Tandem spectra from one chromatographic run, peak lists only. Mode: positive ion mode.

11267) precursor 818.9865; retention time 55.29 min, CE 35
	787.3699(6)
	786.6058(31)
	777.9571(13)
	744.4456(8)
	736.5397(21)
	680.9933(6)
	680.0542(11)
	619.1127(6)
	535.9532(18)
	534.9430(7)
	458.8286(8)
	457.5219(7)
	443.9163(24)
	442.9438(27)
	441.9340(100)
	441.0735(39)
	439.9886(86)
	438.9913(15)
	438.0497(10)
	348.0798(14)
	346.0117(11)
	244.1489(7)

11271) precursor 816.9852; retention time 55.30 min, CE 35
	722.8939(3)
	621.2098(2)
	620.1312(3)
	619.1658(5)
	535.9928(6)
	534.9187(5)
	533.9581(15)
	533.1902(3)
	531.8993(5)
	441.9692(50)
	440.9801(23)
	439.9913(100)
	439.1381(14)
	437.9738(30)
	348.0332(6)
	347.0851(2)
	346.0046(19)
	345.0035(3)
	343.9854(8)
	342.0766(2)
	244.0673(4)
	242.0842(6)

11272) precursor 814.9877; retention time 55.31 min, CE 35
	720.9676(3)
	619.1816(6)
	618.1642(2)
	617.0452(5)
	533.9708(13)
	533.0316(3)
	531.9728(11)
	457.5378(6)
	455.5064(6)
	441.0396(5)
	440.0143(100)
	439.0021(16)
	437.9404(79)
	345.9664(13)
	345.0242(3)
	344.0143(14)
	342.0048(3)
	244.0452(2)
	242.0451(9)

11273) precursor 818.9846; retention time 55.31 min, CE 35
	787.2767(8)
	786.4722(15)
	778.2172(9)
	736.3967(15)
	680.1661(11)
	621.0892(5)
	536.0588(12)
	534.8326(5)
	533.8995(9)
	459.6750(6)
	444.0650(24)
	442.9467(22)
	441.9341(100)
	440.9520(31)
	439.9716(82)
	439.0392(7)
	438.0535(11)
	347.9796(15)
	347.0823(5)
	345.9982(14)
	244.1240(7)
	242.1337(7)

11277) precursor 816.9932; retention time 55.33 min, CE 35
	621.0836(4)
	619.1616(6)
	535.9854(5)
	534.9617(4)
	533.9653(15)
	533.2428(3)
	531.9150(3)
	459.7369(3)
	458.9402(3)
	456.8503(4)
	442.8913(4)
	441.9288(49)
	440.9872(27)
	439.9846(100)
	439.0906(18)
	437.9838(28)
	348.0572(9)
	346.0833(17)
	345.0933(3)
	344.0491(7)
	244.0941(6)
	242.1585(11)

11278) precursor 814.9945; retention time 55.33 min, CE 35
	720.8099(3)
	619.0367(5)
	617.0661(5)
	533.9833(12)
	533.0141(3)
	532.0164(11)
	456.7079(3)
	455.4534(5)
	441.0278(7)
	439.9756(100)
	439.1033(23)
	437.9412(71)
	345.9897(18)
	344.9951(2)
	344.0527(16)
	244.1029(3)
	242.0446(10)

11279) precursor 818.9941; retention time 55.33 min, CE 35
	786.6921(20)
	778.6660(5)
	777.7727(10)
	736.6223(12)
	680.5469(5)
	679.8470(10)
	621.0669(6)
	535.9769(13)
	534.8873(6)
	534.0041(14)
	459.4734(6)
	444.0069(22)
	442.9670(16)
	441.9932(100)
	440.9863(28)
	439.8715(77)
	438.0156(8)
	347.9610(16)
	347.1594(5)
	345.9915(15)
	244.1564(7)
	242.1231(7)

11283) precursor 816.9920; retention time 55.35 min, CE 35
	621.0856(4)
	620.1636(3)
	619.1772(5)
	535.9711(9)
	535.0025(5)
	533.9521(17)
	533.0301(4)
	531.8435(5)
	457.3542(6)
	456.5314(3)
	443.0233(3)
	441.9645(52)
	441.0401(26)
	439.9597(100)
	439.1208(20)
	437.9677(30)
	348.0343(7)
	346.9837(4)
	345.9879(19)
	343.9948(7)
	244.0973(5)
	242.0290(10)

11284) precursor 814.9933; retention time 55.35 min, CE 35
	720.9556(5)
	619.2053(7)
	618.2186(2)
	616.9034(3)
	534.0385(19)
	532.9908(3)
	531.9729(13)
	457.4986(6)
	456.6511(3)
	441.0693(7)
	440.0006(100)
	439.1133(22)
	437.9425(84)
	346.0345(14)
	345.1275(2)
	344.0221(16)
	341.9574(4)
	244.1065(3)
	242.0515(9)

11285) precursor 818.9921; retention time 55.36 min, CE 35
	786.5965(16)
	778.1022(6)
	737.1077(8)
	736.2805(8)
	680.5793(6)
	679.7609(8)
	621.1133(6)
	536.0781(19)
	534.9833(6)
	534.0443(12)
	459.3426(7)
	443.9902(24)
	442.9630(22)
	442.0098(100)
	441.0535(37)
	439.9872(86)
	438.9970(12)
	437.9388(13)
	348.0438(14)
	345.9330(16)
	244.1623(5)
	242.0544(6)

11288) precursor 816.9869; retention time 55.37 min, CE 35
	619.1321(6)
	536.0232(7)
	534.9222(5)
	533.9319(12)
	531.9298(2)
	458.8470(4)
	457.7332(7)
	457.0432(5)
	455.4678(3)
	442.9522(3)
	441.9773(50)
	441.0117(21)
	440.0269(100)
	438.9705(10)
	437.9654(25)
	347.9490(7)
	346.8990(3)
	345.8687(19)
	344.0212(7)
	261.8621(2)
	244.1875(4)
	242.0558(9)

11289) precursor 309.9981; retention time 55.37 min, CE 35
	282.0363(100)
	267.9675(45)
	247.1333(8)
	246.0475(55)
	244.9940(5)
	243.9983(27)
	240.0417(3)
	211.1555(2)
	210.1534(3)
	209.1703(6)
	208.1667(5)
	203.9005(18)
	201.9491(8)
	180.0492(2)
	177.1128(6)
	175.0018(3)

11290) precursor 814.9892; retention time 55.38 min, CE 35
	720.7673(3)
	619.0687(6)
	617.1145(4)
	533.9786(15)
	533.0363(4)
	532.0408(8)
	457.8679(3)
	457.1628(5)
	455.3894(5)
	441.0366(9)
	439.9348(100)
	438.9794(20)
	437.9404(88)
	345.9846(15)
	344.9823(3)
	343.9592(20)
	341.9660(4)
	244.1766(3)
	242.0640(9)

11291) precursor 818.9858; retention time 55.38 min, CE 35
	787.5383(5)
	786.6351(27)
	777.7480(9)
	736.6041(18)
	679.9942(9)
	621.1113(5)
	619.0833(5)
	536.0378(14)
	535.0161(8)
	534.0458(9)
	459.3417(5)
	443.9677(21)
	442.9815(18)
	441.9565(100)
	441.0510(37)
	439.9739(80)
	439.0177(9)
	437.9363(11)
	348.0384(18)
	346.0586(14)
	244.1078(6)
	242.1218(7)

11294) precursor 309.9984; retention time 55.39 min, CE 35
	281.9823(100)
	267.9592(46)
	247.1013(6)
	246.0401(52)
	245.1921(10)
	244.0381(25)
	240.0900(3)
	224.8947(2)
	211.0971(3)
	210.1943(3)
	209.1043(5)
	208.1087(4)
	203.9861(18)
	202.0040(9)
	177.0727(5)
	175.0261(3)

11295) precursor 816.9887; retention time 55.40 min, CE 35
	722.4915(2)
	621.0952(4)
	619.0397(5)
	618.0935(2)
	536.0792(5)
	535.0808(5)
	534.0121(13)
	533.1442(2)
	531.9987(3)
	459.5557(3)
	443.0762(3)
	442.0436(41)
	440.9877(21)
	439.9844(100)
	439.1295(16)
	437.9295(27)
	348.0488(7)
	346.0045(14)
	345.1065(3)
	344.1194(8)
	244.0581(5)
	242.1117(7)

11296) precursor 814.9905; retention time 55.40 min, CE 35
	619.2032(7)
	617.2103(4)
	534.0135(12)
	533.2813(4)
	531.9429(12)
	456.9500(2)
	456.1193(3)
	455.3707(4)
	441.0261(6)
	439.9682(100)
	438.9495(15)
	437.9855(70)
	345.9643(14)
	344.0067(14)
	341.9062(2)
	244.1436(4)
	242.0423(7)

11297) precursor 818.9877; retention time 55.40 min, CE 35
	787.1385(15)
	786.4325(15)
	777.7999(7)
	736.5190(14)
	680.0414(11)
	621.0713(5)
	536.0593(11)
	534.9819(5)
	534.0020(11)
	459.4389(9)
	457.4929(5)
	444.0805(21)
	443.0498(17)
	441.9296(100)
	440.9294(34)
	439.9223(76)
	438.9404(8)
	438.0173(8)
	347.9813(12)
	345.9443(12)
	244.1162(8)
	242.0978(6)

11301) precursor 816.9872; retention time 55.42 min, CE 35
	621.0569(4)
	620.2054(4)
	619.3662(6)
	618.4153(4)
	535.9935(6)
	535.0367(4)
	533.9437(15)
	532.0070(6)
	459.1116(4)
	458.0959(5)
	457.1639(6)
	443.0447(3)
	442.0091(55)
	440.9802(33)
	439.9625(100)
	439.1233(26)
	437.9338(37)
	348.0330(8)
	345.8521(22)
	343.9769(9)
	244.0735(4)
	242.1420(12)

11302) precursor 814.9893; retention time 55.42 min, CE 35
	721.0076(3)
	619.1482(7)
	617.0465(5)
	534.0649(14)
	533.0670(2)
	531.9322(11)
	456.9045(6)
	454.8152(2)
	441.0998(5)
	439.9821(100)
	439.0666(25)
	437.9482(77)
	346.0389(14)
	345.1766(2)
	344.0685(21)
	342.0252(4)
	259.9063(2)
	244.1112(3)
	243.1037(2)
	242.0986(9)

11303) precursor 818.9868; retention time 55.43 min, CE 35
	786.7016(17)
	777.7913(9)
	744.6192(6)
	736.4732(14)
	680.1801(13)
	621.1232(7)
	537.0464(6)
	536.0339(12)
	533.9747(12)
	459.7435(6)
	443.9728(19)
	442.9662(24)
	441.9762(100)
	441.0711(35)
	439.9672(76)
	439.2957(12)
	437.8251(9)
	349.9724(6)
	348.0675(13)
	345.9338(16)
	244.0567(8)
	242.0997(8)

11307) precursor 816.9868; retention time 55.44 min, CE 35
	621.1548(2)
	620.0521(3)
	619.0303(6)
	535.9022(7)
	534.8662(3)
	533.9800(14)
	533.0064(2)
	531.9757(4)
	458.9099(2)
	456.7056(3)
	441.9989(42)
	441.1309(23)
	440.0106(100)
	439.1187(15)
	437.9891(28)
	348.0039(6)
	346.9108(3)
	345.9272(16)
	344.9421(3)
	343.9556(7)
	244.0668(4)
	242.0952(8)

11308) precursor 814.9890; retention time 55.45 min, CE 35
	720.9753(3)
	619.2108(7)
	618.4763(3)
	617.1260(5)
	533.9044(16)
	532.9252(3)
	531.9687(12)
	457.3457(9)
	455.8655(4)
	455.0371(3)
	441.0931(6)
	440.0059(100)
	439.0713(20)
	437.9376(82)
	346.0334(14)
	344.8900(3)
	343.9172(17)
	244.0403(3)
	241.9940(10)

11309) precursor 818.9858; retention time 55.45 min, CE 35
	786.6685(24)
	778.0361(12)
	736.5889(16)
	680.5818(6)
	621.1069(6)
	620.1197(5)
	537.0933(5)
	536.0078(12)
	535.1877(8)
	534.0164(9)
	459.3521(7)
	457.6697(5)
	443.9686(22)
	442.9343(18)
	441.9627(100)
	440.9337(30)
	439.8754(81)
	438.0391(10)
	347.9576(14)
	346.0387(19)
	244.1417(7)
	242.0939(7)

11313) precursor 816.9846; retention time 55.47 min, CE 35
	722.9392(3)
	621.1174(4)
	620.1363(3)
	618.9750(7)
	535.9818(6)
	535.0190(4)
	533.9333(15)
	532.9862(3)
	531.9005(4)
	457.4458(8)
	455.8654(3)
	442.0851(41)
	440.9874(22)
	439.9445(100)
	438.9282(10)
	437.9462(31)
	348.0215(7)
	345.9900(15)
	344.9545(2)
	343.9134(8)
	244.1330(5)
	242.1974(5)

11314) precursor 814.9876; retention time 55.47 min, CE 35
	720.8708(6)
	619.0209(7)
	618.0964(2)
	617.1644(5)
	533.9391(9)
	533.2748(5)
	531.9706(11)
	457.7266(3)
	456.8688(5)
	455.5079(3)
	441.0101(6)
	439.9719(100)
	439.0651(20)
	437.9647(74)
	401.8369(2)
	346.0256(15)
	344.9955(2)
	343.9556(16)
	341.9536(4)
	244.0716(3)
	242.0854(10)

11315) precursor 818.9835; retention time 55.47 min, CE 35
	801.2098(7)
	786.6030(32)
	778.1700(7)
	744.5403(6)
	736.5067(21)
	680.5466(7)
	621.1219(6)
	536.0503(16)
	535.0029(7)
	534.0134(10)
	457.4561(9)
	443.9639(24)
	442.9759(29)
	441.9770(100)
	441.0367(43)
	439.9832(75)
	439.1092(11)
	437.9943(8)
	348.0824(15)
	345.9071(16)
	343.9220(7)
	242.0350(10)

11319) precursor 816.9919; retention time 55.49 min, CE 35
	621.2072(3)
	620.1052(2)
	619.0601(5)
	536.1290(6)
	535.0765(6)
	534.0355(16)
	533.0800(2)
	532.0557(5)
	456.9521(3)
	455.4330(3)
	443.0887(4)
	442.0274(46)
	441.1383(23)
	439.9944(100)
	439.1522(19)
	437.9428(30)
	348.0262(5)
	347.0800(3)
	346.0886(19)
	344.0508(7)
	244.1714(3)
	242.1386(8)

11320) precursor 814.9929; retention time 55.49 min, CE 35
	720.9169(3)
	619.1360(8)
	617.1504(4)
	533.9562(13)
	533.2072(3)
	531.9723(11)
	456.8200(4)
	455.7902(3)
	455.0761(3)
	440.9268(6)
	439.9282(100)
	438.9325(14)
	437.9515(78)
	346.0591(15)
	343.9190(17)
	341.9298(2)
	259.8792(2)
	244.1305(3)
	242.1152(9)

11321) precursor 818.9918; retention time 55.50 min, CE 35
	786.7032(26)
	778.4631(6)
	777.7816(9)
	745.3161(6)
	736.4175(17)
	680.4703(6)
	679.7469(6)
	666.0479(6)
	621.0662(5)
	535.9396(12)
	534.0355(8)
	443.9573(23)
	443.0093(21)
	442.0122(100)
	441.0075(30)
	439.9673(67)
	439.0626(6)
	437.9044(11)
	348.0561(12)
	345.8188(18)
	343.9460(5)
	241.9925(7)

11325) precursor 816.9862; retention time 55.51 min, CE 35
	723.0200(4)
	619.1805(5)
	535.9969(10)
	534.8935(4)
	534.0195(14)
	532.0156(4)
	459.1000(3)
	457.6796(4)
	456.9997(4)
	455.5062(6)
	442.0087(49)
	441.0690(23)
	440.0054(100)
	439.0037(15)
	437.9828(26)
	348.0521(6)
	347.1543(4)
	345.9500(16)
	344.9734(4)
	344.0394(7)
	244.1365(4)
	242.0437(7)

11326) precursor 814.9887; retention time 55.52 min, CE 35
	720.8643(4)
	619.0588(6)
	617.1979(5)
	534.0070(11)
	533.0964(4)
	532.0167(9)
	457.6701(5)
	455.2584(6)
	440.9850(5)
	439.9396(100)
	439.0049(17)
	437.9416(75)
	346.0396(14)
	345.0971(3)
	344.1054(13)
	341.9864(3)
	242.0226(6)

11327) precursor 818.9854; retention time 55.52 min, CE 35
	801.1101(6)
	787.0014(7)
	786.3620(13)
	778.0850(9)
	744.8170(8)
	736.5877(14)
	680.4505(7)
	679.7468(7)
	621.0450(6)
	619.0873(7)
	536.0912(9)
	533.9729(9)
	444.0837(15)
	443.0266(19)
	442.0035(100)
	441.0221(27)
	439.9714(72)
	439.0184(6)
	437.8484(9)
	347.9462(13)
	345.9883(13)
	242.1701(7)

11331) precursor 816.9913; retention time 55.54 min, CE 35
	621.0994(3)
	619.1053(5)
	536.0194(8)
	534.9948(6)
	534.0332(11)
	533.2513(2)
	531.8506(4)
	458.9011(3)
	455.6675(2)
	443.0279(3)
	441.9252(47)
	440.9664(25)
	439.9788(100)
	438.9986(12)
	437.9937(30)
	348.0714(8)
	346.9781(2)
	346.0190(16)
	345.1243(4)
	343.9415(9)
	244.1064(4)
	242.0190(7)

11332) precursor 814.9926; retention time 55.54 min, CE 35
	720.6125(2)
	619.1772(6)
	617.0795(5)
	533.9884(12)
	533.3018(3)
	531.9755(9)
	457.8190(6)
	457.0211(5)
	455.8189(5)
	455.0223(2)
	441.0980(8)
	439.9955(100)
	438.9987(14)
	438.0088(82)
	346.0920(12)
	345.1580(3)
	344.0234(15)
	342.0284(3)
	244.0921(3)
	242.1167(11)

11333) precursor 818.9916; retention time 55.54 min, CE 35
	787.0342(12)
	786.3934(14)
	778.4918(10)
	777.7483(9)
	744.6584(6)
	736.6882(13)
	680.0806(12)
	536.0324(10)
	535.0110(7)
	533.9698(12)
	459.1932(8)
	444.0631(18)
	442.9949(20)
	441.9888(100)
	441.0858(34)
	440.0163(65)
	439.1509(6)
	437.9309(11)
	348.0822(13)
	346.0444(16)
	244.1900(7)
	242.0234(8)

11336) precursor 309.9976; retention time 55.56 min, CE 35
	281.9757(100)
	267.8799(49)
	247.1030(7)
	246.0480(54)
	245.1805(9)
	244.0958(27)
	239.9946(3)
	224.9662(2)
	211.2030(3)
	210.1509(4)
	209.1008(7)
	208.0596(5)
	203.9446(20)
	202.0564(8)
	180.1566(2)
	176.9910(4)
	175.0890(3)

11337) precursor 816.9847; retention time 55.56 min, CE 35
	722.9775(4)
	619.8636(4)
	619.0471(10)
	536.0221(6)
	534.9639(4)
	534.0315(14)
	531.9855(5)
	458.2351(5)
	457.2560(9)
	443.0194(5)
	442.0750(53)
	441.1318(25)
	440.0356(100)
	439.1065(17)
	437.9384(31)
	347.8740(8)
	347.0089(4)
	345.9793(17)
	344.9886(3)
	344.0428(12)
	244.1272(6)
	242.0743(8)

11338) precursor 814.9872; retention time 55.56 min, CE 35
	619.1549(5)
	618.1790(3)
	617.0461(3)
	533.9407(16)
	533.0063(4)
	532.0263(11)
	457.4908(4)
	456.7847(3)
	455.4544(7)
	440.8713(6)
	439.9595(100)
	439.1253(18)
	437.9461(83)
	346.0746(13)
	344.0206(15)
	341.8509(2)
	244.1072(3)
	242.0886(9)

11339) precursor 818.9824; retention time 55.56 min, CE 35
	801.0300(6)
	786.7797(34)
	778.5281(8)
	777.8066(10)
	744.5667(7)
	736.5766(14)
	680.5839(7)
	679.8120(8)
	535.9566(13)
	534.0091(10)
	443.9598(18)
	442.9988(18)
	441.9657(100)
	441.0609(32)
	439.9911(72)
	439.1808(8)
	438.0346(9)
	347.9824(14)
	345.8536(20)
	343.9661(6)
	244.2101(7)
	242.0637(8)

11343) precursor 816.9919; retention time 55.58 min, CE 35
	722.9677(3)
	621.1207(3)
	620.1193(3)
	619.0858(7)
	536.0104(8)
	534.9395(4)
	534.0406(14)
	532.9155(3)
	532.0446(4)
	457.4194(7)
	456.2459(3)
	443.0148(3)
	441.9835(44)
	441.0199(27)
	439.9757(100)
	439.1047(19)
	437.8997(31)
	348.0085(7)
	345.9137(17)
	344.0545(8)
	244.1503(5)
	242.0475(8)

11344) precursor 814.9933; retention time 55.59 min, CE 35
	720.9552(4)
	619.0620(6)
	618.1198(3)
	617.1199(4)
	533.9963(14)
	533.0079(3)
	531.9953(8)
	457.4901(7)
	455.6744(3)
	455.0032(3)
	441.0673(6)
	439.9940(100)
	439.1183(17)
	437.9565(76)
	346.0305(14)
	345.1738(3)
	343.9490(15)
	343.1813(2)
	341.9661(3)
	244.0949(3)
	242.0687(8)

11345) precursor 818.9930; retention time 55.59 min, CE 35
	801.3882(7)
	787.0227(30)
	786.3543(17)
	778.5905(8)
	777.8884(16)
	736.4202(28)
	680.0119(15)
	666.0134(7)
	535.9528(13)
	535.0798(7)
	533.9682(14)
	457.7529(8)
	443.9824(21)
	442.9308(20)
	441.9569(100)
	440.9968(37)
	440.0084(75)
	439.1912(9)
	437.9586(8)
	348.1133(17)
	345.9364(16)
	241.9281(8)

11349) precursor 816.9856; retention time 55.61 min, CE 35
	722.8716(2)
	621.0038(3)
	619.1215(6)
	618.1990(2)
	535.9470(6)
	534.9622(3)
	533.9797(13)
	532.9868(2)
	532.0176(4)
	458.7747(3)
	456.1596(2)
	443.0879(4)
	441.9635(42)
	440.9813(25)
	439.9921(100)
	439.1010(15)
	437.9775(29)
	347.9969(8)
	346.0654(17)
	343.9141(10)
	244.1379(5)
	242.1450(6)

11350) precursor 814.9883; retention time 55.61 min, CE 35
	619.1333(5)
	618.3469(3)
	617.0695(3)
	533.9618(14)
	532.9137(3)
	531.9777(9)
	457.5594(7)
	455.4592(5)
	441.0118(4)
	439.9642(100)
	438.9886(17)
	437.9824(71)
	346.1412(12)
	344.1257(12)
	341.8987(3)
	244.0467(3)
	241.9810(9)

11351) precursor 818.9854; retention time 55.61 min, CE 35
	801.2625(8)
	787.5316(11)
	786.6624(33)
	778.4857(5)
	777.7972(10)
	736.5070(18)
	680.0584(12)
	621.0593(7)
	536.0397(15)
	534.1977(12)
	533.4651(8)
	457.4124(7)
	444.0857(23)
	442.9529(22)
	441.9955(100)
	441.1279(43)
	439.9844(77)
	439.0580(6)
	437.9151(11)
	348.0396(14)
	345.9810(17)
	242.0587(8)

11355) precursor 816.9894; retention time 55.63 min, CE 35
	621.0389(4)
	619.1584(9)
	535.9970(8)
	535.0930(3)
	533.9915(11)
	532.9902(3)
	531.9966(4)
	458.9489(2)
	457.7112(5)
	457.0234(5)
	455.4040(2)
	443.0190(3)
	442.0406(49)
	441.0289(24)
	440.0331(100)
	439.1978(20)
	437.9310(25)
	347.9915(9)
	347.0624(4)
	345.8342(15)
	344.0300(9)
	242.0609(7)

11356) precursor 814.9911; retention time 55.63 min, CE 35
	721.1650(2)
	619.2011(6)
	617.0661(4)
	534.0018(12)
	533.1599(4)
	532.0035(13)
	456.7282(2)
	455.8364(2)
	455.1368(4)
	441.1288(6)
	440.0187(100)
	439.0044(16)
	437.9863(72)
	346.0286(14)
	344.9300(2)
	344.0016(13)
	343.2763(2)
	341.9797(3)
	244.1367(2)
	242.1003(8)

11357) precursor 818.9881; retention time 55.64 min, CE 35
	801.1065(10)
	787.3264(10)
	786.5663(41)
	778.1400(19)
	736.6160(23)
	722.7213(9)
	680.5417(11)
	679.8126(12)
	535.9756(16)
	535.0958(10)
	533.9538(12)
	443.9851(25)
	443.0120(23)
	441.9694(100)
	441.0258(35)
	439.9654(71)
	438.9467(9)
	438.0413(8)
	347.9555(16)
	346.0671(13)
	244.1421(8)
	242.0135(8)

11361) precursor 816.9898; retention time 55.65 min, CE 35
	620.1069(3)
	619.0557(5)
	536.0332(5)
	535.0891(5)
	533.9697(14)
	532.9835(2)
	531.9141(3)
	459.4311(4)
	457.4349(7)
	455.6899(2)
	443.1014(3)
	442.0552(42)
	440.9701(17)
	439.8484(100)
	437.9137(24)
	348.0197(6)
	346.9413(3)
	345.9850(15)
	344.0481(6)
	244.1618(3)
	242.1084(7)

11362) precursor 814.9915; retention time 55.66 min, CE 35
	720.9742(4)
	619.0964(5)
	617.2039(5)
	534.0406(17)
	532.9183(5)
	531.8992(10)
	457.6578(5)
	456.9312(3)
	455.7487(3)
	455.0698(4)
	441.0024(5)
	439.9489(100)
	439.0250(18)
	437.9558(87)
	345.9413(17)
	345.0966(3)
	344.0438(14)
	343.4024(3)
	341.9968(4)
	259.8579(2)
	244.1487(4)
	242.0977(11)

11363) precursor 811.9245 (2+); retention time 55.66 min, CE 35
	1223.6370(4)
	1222.6017(12)
	1166.6053(8)
	1165.5764(17)
	1164.7241(10)
	1067.5581(3)
	1066.4866(9)
	1065.5483(4)
	995.4210(4)
	802.2230(9)
	794.4587(3)
	793.6633(7)
	788.5903(27)
	737.5233(56)
	736.7727(100)
	728.1302(6)
	723.6836(10)
	722.8604(13)
	681.1232(19)
	680.2805(59)
	666.4566(13)
	438.0864(3)

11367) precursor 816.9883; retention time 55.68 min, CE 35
	722.7349(6)
	621.2202(6)
	619.0960(7)
	536.0042(7)
	535.0444(4)
	534.0370(16)
	533.2068(5)
	532.0281(5)
	458.7689(4)
	457.3495(7)
	442.9775(3)
	442.0807(43)
	440.9744(20)
	440.0195(100)
	439.1296(17)
	437.9791(31)
	348.0427(7)
	346.0641(20)
	343.9531(10)
	342.0959(3)
	244.0957(4)
	242.0531(8)

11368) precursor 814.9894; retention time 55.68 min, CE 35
	619.0725(6)
	618.1883(3)
	617.0714(6)
	534.0268(11)
	533.1440(4)
	532.0314(12)
	457.5605(5)
	455.7078(6)
	454.8148(2)
	441.0574(6)
	440.0110(100)
	439.1985(24)
	437.9180(80)
	345.9380(16)
	344.9248(3)
	344.0870(19)
	342.0699(3)
	243.7830(3)
	242.0714(9)

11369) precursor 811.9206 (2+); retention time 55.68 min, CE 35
	1223.4603(4)
	1222.5411(7)
	1221.5626(4)
	1166.5890(6)
	1165.5967(17)
	1164.6219(8)
	1066.5564(5)
	1065.5287(5)
	995.5466(4)
	802.2574(9)
	794.3946(3)
	793.6789(8)
	789.4907(3)
	788.5766(25)
	737.6546(51)
	736.7612(100)
	728.1469(7)
	723.1028(14)
	681.0375(20)
	680.2702(50)
	666.5606(12)
	665.9030(5)

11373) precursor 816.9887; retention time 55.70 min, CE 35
	722.9294(3)
	621.1749(4)
	619.1110(7)
	535.9769(6)
	535.1779(3)
	534.0093(14)
	459.5601(3)
	457.7307(6)
	457.0483(5)
	455.2159(3)
	443.0135(3)
	442.0287(50)
	441.0258(22)
	440.0075(100)
	439.0733(12)
	437.9613(32)
	348.0035(7)
	347.1069(4)
	345.9521(15)
	344.0241(7)
	243.9741(4)
	242.1062(7)

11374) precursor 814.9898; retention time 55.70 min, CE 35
	720.8260(3)
	619.1439(7)
	617.0277(6)
	535.0435(2)
	533.9448(21)
	532.9337(3)
	531.9778(10)
	457.7982(4)
	457.1523(3)
	455.5154(8)
	441.0151(9)
	439.9462(100)
	438.9222(20)
	437.9308(89)
	345.9423(18)
	344.0335(20)
	342.0935(2)
	242.1271(6)

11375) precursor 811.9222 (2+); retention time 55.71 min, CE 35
	1223.5563(4)
	1222.6200(6)
	1166.5566(5)
	1165.5453(14)
	1164.6500(8)
	1066.4520(7)
	1065.4187(3)
	995.4512(3)
	802.3165(8)
	793.7200(9)
	789.0888(10)
	788.3755(15)
	738.1007(11)
	737.0820(100)
	736.4206(16)
	728.0756(4)
	723.6255(6)
	722.8250(11)
	681.0613(16)
	680.2573(44)
	667.0728(4)
	666.2346(11)

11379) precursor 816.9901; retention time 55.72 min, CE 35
	722.9226(2)
	621.0925(4)
	619.1063(5)
	536.0540(6)
	535.0321(5)
	533.8702(13)
	531.9995(2)
	457.6993(4)
	456.8920(4)
	443.0410(3)
	441.9392(50)
	441.0040(22)
	439.9665(100)
	438.9857(15)
	437.9811(31)
	347.9975(6)
	345.9760(14)
	345.2989(2)
	344.1142(7)
	244.1137(4)
	242.1384(5)

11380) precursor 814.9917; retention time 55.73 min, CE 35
	729.4623(2)
	720.9325(2)
	619.2866(6)
	618.1309(3)
	617.0950(7)
	533.9732(12)
	533.1042(4)
	531.9055(10)
	457.6521(6)
	455.4598(8)
	440.9993(8)
	439.9633(100)
	439.0953(24)
	437.9321(80)
	345.9821(20)
	345.0217(2)
	343.9623(19)
	341.9874(4)
	244.0815(4)
	242.1447(9)

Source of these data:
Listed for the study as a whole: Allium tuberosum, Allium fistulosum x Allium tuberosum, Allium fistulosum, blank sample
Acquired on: LTQ-FT (Thermo Fisher Scientific)
Sample: tissue: leaf; organism: Allium fistulosum; cultivar: Nissatonegi
Data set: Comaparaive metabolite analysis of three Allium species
